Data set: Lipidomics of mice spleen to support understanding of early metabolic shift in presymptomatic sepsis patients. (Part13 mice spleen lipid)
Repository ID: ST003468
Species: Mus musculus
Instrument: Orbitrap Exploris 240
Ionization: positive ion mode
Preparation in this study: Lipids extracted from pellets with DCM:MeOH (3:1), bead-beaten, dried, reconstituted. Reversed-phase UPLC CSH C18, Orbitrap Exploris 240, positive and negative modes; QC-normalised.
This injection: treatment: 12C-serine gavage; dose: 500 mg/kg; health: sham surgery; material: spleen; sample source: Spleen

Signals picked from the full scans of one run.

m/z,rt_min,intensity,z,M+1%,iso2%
816.622,7.63,5.2e5,-,-,-
770.561,7.63,3.7e5,-,-,-
670.156,7.64,1.5e6,-,-,-
671.153,7.64,1.1e6,1,67,-
914.529,7.64,6.0e5,1,61,-
1156.322,7.64,5.6e5,2,122,-
1182.331,7.64,5.6e5,2,155,-
942.527,7.64,5.2e5,1,41,-
811.540,7.64,4.8e5,-,-,-
800.163,7.64,4.7e5,-,-,-
711.205,7.64,3.6e5,-,-,-
782.230,7.64,3.2e5,-,-,-
528.410,7.64,3.1e5,-,-,-
754.540,7.64,2.1e5,-,-,-
476.307,7.64,1.9e5,-,-,-
865.530,7.65,5.3e5,-,-,-
802.246,7.65,4.5e5,-,-,-
761.535,7.65,2.7e5,-,-,-
432.280,7.65,2.3e5,-,-,-
803.249,7.66,3.7e5,-,-,-
726.161,7.66,3.2e5,-,-,-
283.175,7.66,2.2e5,-,-,-
834.297,7.66,2.2e5,-,-,-
781.187,7.68,1.4e6,1,71,63
758.223,7.68,5.1e5,-,-,-
918.548,7.68,2.3e5,-,-,-
554.175,7.68,1.8e5,-,-,-
797.161,7.69,1.5e6,1,75,66
746.193,7.69,5.6e5,1,38,-
746.257,7.69,3.6e5,-,-,-
536.166,7.70,1.7e5,-,-,-
690.508,7.71,9.4e5,1,50,11
853.240,7.73,2.1e5,-,-,-
884.617,7.74,2.4e5,1,65,-
724.529,7.79,3.3e5,1,46,-
816.592,7.79,2.4e5,1,40,-
710.511,7.80,2.7e5,-,-,-
717.590,7.81,8.7e5,1,48,-
686.220,7.81,6.3e5,-,-,-
689.216,7.81,1.7e5,-,-,-
721.163,7.83,1.9e5,-,-,-
810.526,7.84,4.3e5,1,38,-
742.283,7.84,3.5e5,1,70,-
688.216,7.84,3.4e5,-,-,-
894.276,7.84,2.8e5,-,-,-
896.275,7.84,2.0e5,1,63,-
797.589,7.84,1.8e5,-,-,-
728.266,7.85,1.7e6,1,73,47
820.584,7.85,8.2e5,-,-,-
880.261,7.85,6.7e5,1,75,64
909.295,7.85,4.1e5,1,86,40
912.198,7.85,3.8e5,-,-,-
706.229,7.85,3.3e5,-,-,-
941.229,7.85,3.1e5,1,60,-
593.158,7.85,2.9e5,-,-,-
914.195,7.85,2.9e5,1,59,-
594.158,7.85,2.5e5,1,58,-
826.490,7.85,2.4e5,1,50,-
411.770,7.85,2.1e5,2,42,-
836.199,7.85,2.0e5,1,70,67
566.457,7.85,2.0e5,-,-,-
891.544,7.85,1.7e5,-,-,-
776.562,7.85,1.7e5,-,-,-
371.240,7.86,5.4e5,1,23,-
868.539,7.86,4.3e5,-,-,-
824.473,7.86,3.2e5,-,-,-
872.556,7.86,3.1e5,1,54,104
236.168,7.86,2.7e5,-,-,-
968.258,7.86,1.9e5,1,82,80
859.184,7.86,1.8e5,-,-,-
818.194,7.86,1.8e5,-,-,-
730.574,7.86,1.7e5,-,-,-
762.504,7.87,1.5e6,1,52,-
852.230,7.87,1.3e6,1,75,66
822.541,7.87,1.2e6,1,48,19
813.610,7.87,3.2e5,1,48,-
779.475,7.87,2.3e5,-,-,-
847.459,7.87,1.9e5,1,50,-
895.277,7.87,1.9e5,-,-,-
856.583,7.88,1.2e6,1,58,21
816.551,7.88,9.7e5,1,51,-
908.294,7.88,5.4e5,-,-,-
913.198,7.88,3.2e5,-,-,-
940.227,7.88,2.6e5,-,-,-
843.635,7.88,2.1e5,-,-,-
785.663,7.88,1.9e5,-,-,-
784.489,7.89,8.3e5,1,44,-
821.588,7.89,4.0e5,1,31,-
1480.039,7.89,3.0e5,1,105,40
350.254,7.89,2.0e5,-,-,-
869.541,7.89,1.8e5,-,-,-
846.456,7.91,2.5e5,-,-,-
968.543,7.91,1.7e5,-,-,-
778.473,7.92,4.0e5,-,-,-
774.545,7.93,2.9e5,1,76,-
842.630,7.93,2.7e5,-,-,-
214.918,7.95,2.2e5,-,-,-
850.136,7.96,2.1e5,-,-,-
748.528,7.97,3.9e5,-,-,-
628.195,7.97,1.7e5,-,-,-
761.201,8.00,4.2e5,-,-,-
1166.135,8.00,3.2e5,-,-,-
860.616,8.01,1.0e6,1,69,-
304.300,8.01,4.0e5,-,-,-
1164.136,8.01,3.0e5,-,-,-
940.285,8.02,1.6e6,1,44,-
939.288,8.02,1.3e6,-,-,-
950.283,8.02,6.6e5,-,-,-
804.489,8.02,5.4e5,-,-,-
909.247,8.02,4.5e5,-,-,-
997.306,8.02,3.8e5,-,-,-
239.149,8.02,2.8e5,-,-,-
965.297,8.04,1.7e6,-,-,-
203.081,8.04,8.2e5,-,-,-
231.820,8.04,3.3e5,-,-,-
925.173,8.05,2.0e6,-,-,-
926.171,8.05,1.9e6,1,56,-
890.234,8.05,1.9e6,-,-,-
359.028,8.05,1.8e6,1,31,20
203.086,8.05,1.4e6,-,-,-
925.427,8.05,9.0e5,-,-,-
926.425,8.05,8.8e5,-,-,-
429.089,8.05,7.5e5,-,-,-
225.043,8.05,6.7e5,-,-,-
308.026,8.05,5.9e5,-,-,-
760.201,8.05,5.1e5,-,-,-
855.247,8.05,4.4e5,-,-,-
357.067,8.05,3.8e5,-,-,-
286.009,8.05,3.3e5,-,-,-
556.441,8.05,2.9e5,-,-,-
744.175,8.06,2.0e6,1,67,29
299.062,8.06,1.5e6,1,23,16
879.284,8.06,1.1e6,-,-,-
925.114,8.06,8.4e5,-,-,-
371.101,8.06,8.2e5,-,-,-
926.112,8.06,8.0e5,-,-,-
285.010,8.06,7.3e5,-,-,-
231.071,8.06,6.5e5,-,-,-
227.022,8.06,6.0e5,-,-,-
926.460,8.06,5.4e5,-,-,-
942.282,8.06,4.8e5,-,-,-
839.626,8.06,4.8e5,-,-,-
430.089,8.06,4.1e5,-,-,-
227.448,8.06,4.0e5,-,-,-
248.059,8.06,3.8e5,-,-,-
231.564,8.06,3.6e5,-,-,-
341.018,8.06,3.3e5,-,-,-
891.232,8.07,1.7e6,1,67,50
925.367,8.07,1.7e6,1,83,-
938.286,8.07,1.6e6,-,-,-
951.281,8.07,1.6e6,-,-,-
268.978,8.07,1.2e6,-,-,-
878.282,8.07,1.1e6,-,-,-
833.223,8.07,1.1e6,1,63,63
653.125,8.07,8.7e5,-,-,-
445.120,8.07,6.2e5,-,-,-
1024.342,8.07,6.1e5,1,57,51
231.321,8.07,4.6e5,-,-,-
906.314,8.07,4.3e5,1,88,-
231.570,8.07,4.2e5,2,45,-
570.458,8.07,4.0e5,-,-,-
227.452,8.07,4.0e5,-,-,-
223.064,8.07,4.0e5,-,-,-
415.037,8.07,3.2e5,-,-,-
889.231,8.08,1.9e6,-,-,-
355.070,8.08,1.7e6,1,39,-
970.320,8.08,1.6e6,1,47,-
231.314,8.08,3.7e5,-,-,-
281.051,8.08,3.4e5,-,-,-
222.113,8.08,2.4e5,-,-,-
789.523,8.09,5.2e5,-,-,-
810.501,8.09,3.4e5,-,-,-
242.121,8.09,3.2e5,-,-,-
655.123,8.10,4.3e5,-,-,-
628.194,8.10,3.8e5,-,-,-
906.607,8.11,1.0e6,1,48,-
654.125,8.11,6.0e5,-,-,-
702.213,8.11,2.9e5,-,-,-
788.516,8.12,8.8e5,-,-,-
850.489,8.12,2.9e5,-,-,-
558.421,8.12,1.7e5,-,-,-
796.585,8.13,1.3e6,1,41,-
872.472,8.13,2.9e5,-,-,-
837.566,8.14,3.4e5,-,-,-
912.291,8.15,1.2e6,1,51,-
228.105,8.15,2.3e5,-,-,-
396.284,8.15,2.0e5,-,-,-
909.572,8.15,2.0e5,-,-,-
350.254,8.15,1.8e5,-,-,-
791.571,8.17,6.5e5,-,-,-
879.242,8.17,4.7e5,-,-,-
866.245,8.17,3.9e5,1,80,90
817.193,8.18,2.0e6,-,-,-
873.160,8.18,1.9e6,-,-,-
818.194,8.18,1.8e6,1,70,38
874.161,8.18,1.8e6,-,-,-
893.257,8.18,2.3e5,-,-,-
937.570,8.18,2.2e5,-,-,-
875.159,8.19,1.7e6,1,53,36
745.152,8.19,4.6e5,1,62,67
